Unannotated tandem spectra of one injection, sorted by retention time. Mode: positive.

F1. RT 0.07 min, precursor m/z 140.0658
strong (>30%): 140.0680 96.0790
medium (5-30%): 52.9985 96.9216
weak (<5%): 114.9553 84.0442 97.0810 85.9286 80.9955 122.0558 57.9334 84.9284 112.8724 81.0528

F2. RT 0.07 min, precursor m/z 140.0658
strong (>30%): 96.0787 140.0666 55.9337 65.0371 81.0560 53.0008 97.0762 58.9393
medium (5-30%): 83.9301 95.0151 90.0435 70.9596 85.9311 80.9912 98.0769 118.9212 96.9299

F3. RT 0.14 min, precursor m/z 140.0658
strong (>30%): 140.0683 96.0787
medium (5-30%): 81.0562 84.9609 69.9797 122.9365 94.0642 111.8900
weak (<5%): 97.0253 121.9859 74.0946 121.9677 83.9575 83.9367 113.9623 52.9981

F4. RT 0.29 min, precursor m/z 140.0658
strong (>30%): 96.0786 55.9347
medium (5-30%): 72.9355 70.9846 68.9620 122.9180 114.9696 97.0837 81.0570 53.0011 59.0709 96.9265 73.9509 83.9304 57.9303 61.9296
weak (<5%): 74.0991

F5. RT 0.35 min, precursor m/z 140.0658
strong (>30%): 140.0674 96.0783
medium (5-30%): 53.0004
weak (<5%): 97.0825 72.9373 83.0574 94.9796 56.0203 88.0887

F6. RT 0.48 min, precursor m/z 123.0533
strong (>30%): 123.0550 80.0500
medium (5-30%): 96.9397 82.0637 84.0439
weak (<5%): 51.0246 96.9588 79.0454 97.9301 69.0463 68.9399 95.0636 81.9342 96.0440

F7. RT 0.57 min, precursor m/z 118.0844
strong (>30%): 118.0867
medium (5-30%): 59.0730
weak (<5%): 93.0317 103.0533 58.0658 94.0398 51.9844 54.0226 92.0347 92.0466 65.0381 66.0456 91.9257 104.9678 90.9017 56.0472 62.9793 66.0218 102.0090

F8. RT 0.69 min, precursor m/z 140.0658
strong (>30%): 96.0788 97.0840 52.9998 55.0570 82.0631
medium (5-30%): 81.0542 140.0643 72.9385 113.9521 126.0226 56.9431 52.9492 83.9303 96.9195 60.9916 57.9374 82.9984
weak (<5%): 124.0062

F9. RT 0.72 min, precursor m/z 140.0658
strong (>30%): 140.0668 96.0782
medium (5-30%): 53.0020 97.9645 96.9810
weak (<5%): 78.0345 81.0537 83.9364

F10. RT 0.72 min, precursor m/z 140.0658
strong (>30%): 96.0776 81.0547
medium (5-30%): 112.0852 140.0684 80.9914 97.0807 112.8900 57.9335 56.9429 122.9479 111.0430 55.9478 58.0624
weak (<5%): 75.0983

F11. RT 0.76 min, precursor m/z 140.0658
strong (>30%): 96.0762
medium (5-30%): 81.0534 122.9375 80.9949 72.9374 122.0523 100.8914 89.0424 82.0591
weak (<5%): 52.9988

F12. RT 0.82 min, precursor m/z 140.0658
strong (>30%): 140.0677 96.0778
medium (5-30%): 52.9985
weak (<5%): 97.9694 97.0816

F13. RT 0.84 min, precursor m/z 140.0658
strong (>30%): 140.0678 96.0785
medium (5-30%): 53.0012
weak (<5%): 103.0107 85.9318 80.9944

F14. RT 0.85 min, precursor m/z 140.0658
strong (>30%): 96.0797 81.0554
medium (5-30%): 140.0677 115.0556 52.9987 57.9310 72.9374 103.0526 56.9630 97.0820 112.0734 96.9204 113.9613 117.0583

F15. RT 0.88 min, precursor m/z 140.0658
strong (>30%): 96.0779 53.0004
medium (5-30%): 140.0654 81.0549 96.9204 106.0673 124.0753 94.0396 56.9433
weak (<5%): 90.0446 55.9328

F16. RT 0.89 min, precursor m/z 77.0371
strong (>30%): 51.0234 52.0263
medium (5-30%): 77.0396 51.9840 63.9983 61.0121 50.0136
weak (<5%): 75.0207

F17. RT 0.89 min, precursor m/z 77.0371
strong (>30%): 51.0233
medium (5-30%): 63.9984 61.0087 60.9732 52.0282 77.0388 51.9839 50.0143
weak (<5%): 55.0351

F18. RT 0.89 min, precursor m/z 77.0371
strong (>30%): 50.0156
medium (5-30%): 52.0261 74.0166 51.0210

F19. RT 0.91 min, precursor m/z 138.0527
strong (>30%): 96.0985 94.0866 77.0577 53.0160
medium (5-30%): 81.9573 103.0357 65.0568 82.0859 121.0487 67.0702 93.0804
weak (<5%): 86.0288 71.0759 81.0798

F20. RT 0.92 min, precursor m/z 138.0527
strong (>30%): 65.0565
medium (5-30%): 77.0574 51.0402 75.0425 93.0790 79.0578 55.9505
weak (<5%): 67.0679 66.0587

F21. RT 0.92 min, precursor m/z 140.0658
strong (>30%): 96.0985 53.0179
medium (5-30%): 97.1004 85.0599 111.9741 117.0198
weak (<5%): 83.0656 78.0604 98.9833

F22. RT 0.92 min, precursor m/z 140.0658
strong (>30%): 96.0993 53.0184 77.0590
medium (5-30%): 81.0737 116.0808 65.9819 97.1003 67.0194 98.0123 94.0822 80.0803 117.0964 55.9501

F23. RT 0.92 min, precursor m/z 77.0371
strong (>30%): 51.0394
medium (5-30%): 66.0134 61.0286

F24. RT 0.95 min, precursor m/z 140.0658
strong (>30%): 96.0782 81.0542 82.0299
medium (5-30%): 59.0742 72.9350 115.0525 84.9379 94.0638 98.0847 84.9602 96.9436 106.9464 127.0535 52.9992 122.9440
weak (<5%): 120.0362 97.0845

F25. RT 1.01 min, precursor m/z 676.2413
strong (>30%): 676.2490
weak (<5%): 610.9363 140.0682 462.1301 342.0487 261.0333 629.2129

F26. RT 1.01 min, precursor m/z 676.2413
strong (>30%): 676.2468
medium (5-30%): 60.0542 262.1075
weak (<5%): 407.0704 527.1700 431.1070 306.0701 632.7487 279.0470 279.7367 543.1591 235.0976 226.8112 359.2617 564.9338 233.0336

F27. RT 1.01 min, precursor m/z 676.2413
strong (>30%): 676.2474
medium (5-30%): 233.0308 295.0348 318.0614 205.0871 203.0811 593.1752 372.0892 290.1805 430.1391 289.0552 494.1302 362.0503 276.0157 434.0966 612.2252 385.1821 544.1358 649.2414 556.2051 429.1159
weak (<5%): 219.9994

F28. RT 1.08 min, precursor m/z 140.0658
strong (>30%): 115.0528 96.0778 113.0370 81.0531
medium (5-30%): 63.0226 82.0627 90.0445 99.0724 72.9397 116.0447 52.9976 111.0609 96.9258 114.0394

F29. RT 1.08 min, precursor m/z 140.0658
strong (>30%): 115.0536 113.0372 87.0226 53.0027 53.0373
medium (5-30%): 114.0317 90.0335 65.0360 89.0353 63.0225 78.0303 54.9434

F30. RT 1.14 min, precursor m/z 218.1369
strong (>30%): 218.1348 150.0725
medium (5-30%): 162.0757 69.0661 151.0722
weak (<5%): 129.8764 138.9827 89.0605

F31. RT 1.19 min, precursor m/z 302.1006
strong (>30%): 302.1003
weak (<5%): 287.1022 266.0868 229.1239 114.0847 245.0428 247.0607

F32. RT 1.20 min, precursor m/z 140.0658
strong (>30%): 140.0636 96.0745
medium (5-30%): 81.0504
weak (<5%): 52.9972 56.9395 86.0533 112.0814 96.9204 59.0460 97.0811 82.0605 112.9178 86.0912 70.9537

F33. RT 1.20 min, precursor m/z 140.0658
strong (>30%): 96.0738 52.9965 140.0620
medium (5-30%): 90.0404 70.0711 69.0664 81.0497 78.0370 115.0522 58.0249 65.9626 97.0790 58.0618
weak (<5%): 116.0570

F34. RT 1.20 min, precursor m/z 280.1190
strong (>30%): 196.0616 237.1030 179.0285 147.0361 236.0912 197.0709 196.0183 55.0150
medium (5-30%): 268.0767 193.0755 166.0763 194.1344 262.1080 192.0976 148.0597 83.0796 138.0455 191.0872 238.0449
weak (<5%): 84.0752

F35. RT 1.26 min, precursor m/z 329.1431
strong (>30%): 329.1469
medium (5-30%): 311.1475 73.0265 285.0602 130.0632 85.0613 270.9888 312.1524 283.0051 165.0878 209.0035 258.1189
weak (<5%): 140.0703 186.9553 137.0559

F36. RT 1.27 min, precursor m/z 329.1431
strong (>30%): 121.1001 182.0849 197.1122 163.0731 181.0758 133.0953 139.1100 126.1300 311.1469 192.0962 311.1015
medium (5-30%): 112.0720 207.0012 245.9563 199.0798 119.0485 111.0401 165.0874 80.0201 284.0645 159.1019 71.0480

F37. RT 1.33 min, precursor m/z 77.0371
strong (>30%): 51.0231 50.0149
medium (5-30%): 74.0133 51.9370

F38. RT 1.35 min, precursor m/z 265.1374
strong (>30%): 265.1374
medium (5-30%): 122.1003 82.9779 192.1000 70.0620 247.1232
weak (<5%): 225.9073 167.0561 80.9461 175.9857 239.0730 203.1178 239.2879 171.1118

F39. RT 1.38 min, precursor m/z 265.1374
strong (>30%): 265.1378
weak (<5%): 249.0582

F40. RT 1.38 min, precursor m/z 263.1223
strong (>30%): 219.0946 263.1194 218.0765 247.0825 206.0780 191.0598
medium (5-30%): 236.1609 193.0675 136.0584 246.1588 249.0101 221.0984 220.0996 176.0664 83.0801 248.1993 172.0792 246.1804
weak (<5%): 174.8801

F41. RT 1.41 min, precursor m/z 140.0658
strong (>30%): 140.0663 96.0757
medium (5-30%): 81.0541 52.9996
weak (<5%): 125.0568 76.0997 112.9187 97.0814 74.0923

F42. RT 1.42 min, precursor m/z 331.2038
strong (>30%): 331.2070
medium (5-30%): 259.1656 255.1174 315.0448 165.0609
weak (<5%): 264.9351 252.1382 315.0243 151.0754 127.0516 272.1080 169.0559 89.9667

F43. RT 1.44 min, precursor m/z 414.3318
strong (>30%): 98.0939

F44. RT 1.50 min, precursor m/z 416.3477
strong (>30%): 416.3507
medium (5-30%): 98.0925
weak (<5%): 112.1088 99.0995 400.3377 56.0475 98.0683 132.0842 119.0811 354.0392 237.1524 399.3557

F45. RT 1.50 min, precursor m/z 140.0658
strong (>30%): 55.0503 117.0525 68.9947 102.0420 92.0574
medium (5-30%): 115.0541 88.0255 57.9344

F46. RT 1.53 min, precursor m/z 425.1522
strong (>30%): 184.0223 333.2199 204.0684 231.1294 157.0835 85.0527 218.1717
medium (5-30%): 410.2949 325.1337 375.7063

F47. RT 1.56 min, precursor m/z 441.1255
strong (>30%): 406.2371 87.0315 334.1497 412.1427 389.2168 404.2027 438.5361 424.1479 398.0114 219.1071
medium (5-30%): 424.2729

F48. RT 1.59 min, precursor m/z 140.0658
strong (>30%): 96.0714
medium (5-30%): 128.0527 113.0867 111.0036 112.0660
weak (<5%): 113.9688 52.9928 95.0803 57.0268 56.9595 97.0762 67.9717

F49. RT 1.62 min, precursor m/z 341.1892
strong (>30%): 341.1855 155.0669
medium (5-30%): 310.0493 84.9593 217.1496 298.0215 294.0174 165.1243 279.1047 245.0302
weak (<5%): 274.1368 215.0631 298.1082 298.1725

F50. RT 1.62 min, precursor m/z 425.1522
strong (>30%): 425.1538
medium (5-30%): 89.0547
weak (<5%): 138.0659 187.0411 235.0988 258.1096 407.1922 365.1204 120.0370 169.0387 412.3300 351.2346

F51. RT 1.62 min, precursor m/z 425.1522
strong (>30%): 425.1496
medium (5-30%): 207.0229 106.0263 215.0835 120.0360 123.0338 407.1783 89.0570
weak (<5%): 193.0368 275.2001 337.1102 381.0243 278.1716 384.1398 410.2008 350.1945 283.0215 388.0666 57.0329 266.0806 244.1271 289.1187

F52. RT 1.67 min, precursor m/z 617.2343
strong (>30%): 617.2314 241.1112 257.0871 297.0915 237.0668 113.0579 195.0982 69.0311 89.0572 101.0611 469.1621 140.0675 434.0713
medium (5-30%): 557.2203 83.0070 436.1149 553.1682 261.0942 463.2459 82.0714 171.1158 343.0981

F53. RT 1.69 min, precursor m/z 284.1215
strong (>30%): 239.0863 163.1467 86.0634 229.1515 266.1768
medium (5-30%): 105.0351 120.0898 270.1120

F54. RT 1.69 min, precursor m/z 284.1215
strong (>30%): 284.1255 166.0561 99.0872 98.0574
medium (5-30%): 57.0741 269.0455 226.0734 95.0838 121.0578 149.0056
weak (<5%): 184.0891 166.1349

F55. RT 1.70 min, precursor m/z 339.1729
strong (>30%): 209.1025 114.0889 98.1051 267.0811 171.1087 109.0934 313.1005 139.1131 263.1460 210.1434 324.1455 207.0970 69.0689 143.1144 239.1185
medium (5-30%): 328.1046 296.1353 126.0579 124.0782

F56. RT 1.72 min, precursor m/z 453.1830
strong (>30%): 453.1894
weak (<5%): 171.1060 421.3264 347.0283 203.1348 242.1555 86.0964 259.1644 224.1593 426.3186 439.3168 437.2758 133.0824 358.8105

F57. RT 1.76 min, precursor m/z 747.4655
strong (>30%): 747.4694
medium (5-30%): 140.0657
weak (<5%): 535.2844 709.1786 218.9391 510.3859 730.4324 197.1129 453.1889 314.1621 614.2886 491.2708

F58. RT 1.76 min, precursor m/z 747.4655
strong (>30%): 747.4708
medium (5-30%): 140.0671
weak (<5%): 143.1122 399.1776 729.4155 142.0690 685.2679 307.1657 595.2418 420.2280 730.4350 378.1830 697.3597 139.0795 469.2783 154.0863 744.6683 744.1212 506.1434 483.9213 200.9814 140.9574

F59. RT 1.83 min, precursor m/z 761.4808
strong (>30%): 761.4890
medium (5-30%): 140.0660
weak (<5%): 546.1067 71.0856 367.1168 154.0799 419.2366 645.3368 584.7272 197.0887 758.5748 674.0902 489.3478 681.6027

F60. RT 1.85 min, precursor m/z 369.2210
strong (>30%): 369.2242
medium (5-30%): 183.0983 209.1131 165.1227
weak (<5%): 210.1178 271.1588 343.1104 227.1238 191.0868 123.1162 173.0776 353.1708 315.7705 270.3338 297.1170

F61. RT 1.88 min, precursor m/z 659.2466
strong (>30%): 534.4978 557.2252 309.2047 227.1022 544.3134 571.1946
medium (5-30%): 195.8291 522.2758

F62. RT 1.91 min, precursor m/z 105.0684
strong (>30%): 77.0345 105.0665 78.0375 79.0508
medium (5-30%): 50.9813 91.0483 55.0518 65.0356 103.0486

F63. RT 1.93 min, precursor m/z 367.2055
strong (>30%): 207.0762 163.0701 183.0711 214.1318
medium (5-30%): 164.0735 128.0218 85.0250 155.0403 135.0294 331.2186 208.0827 173.0604 199.0648 239.1378 195.0541 332.3022
weak (<5%): 242.2500 260.2550 261.1492

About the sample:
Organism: Antarctic bacteria
MS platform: Agilent QTOF
Study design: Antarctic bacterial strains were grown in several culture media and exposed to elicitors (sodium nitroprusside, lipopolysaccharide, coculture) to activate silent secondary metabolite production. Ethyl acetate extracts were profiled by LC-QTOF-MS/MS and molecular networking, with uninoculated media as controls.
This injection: medium: ISP4; treatment: sodium nitroprusside (SNP)
Title: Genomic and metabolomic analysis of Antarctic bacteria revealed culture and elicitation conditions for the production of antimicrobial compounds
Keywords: Metabolome, Antarctic, Bacteria
Accession: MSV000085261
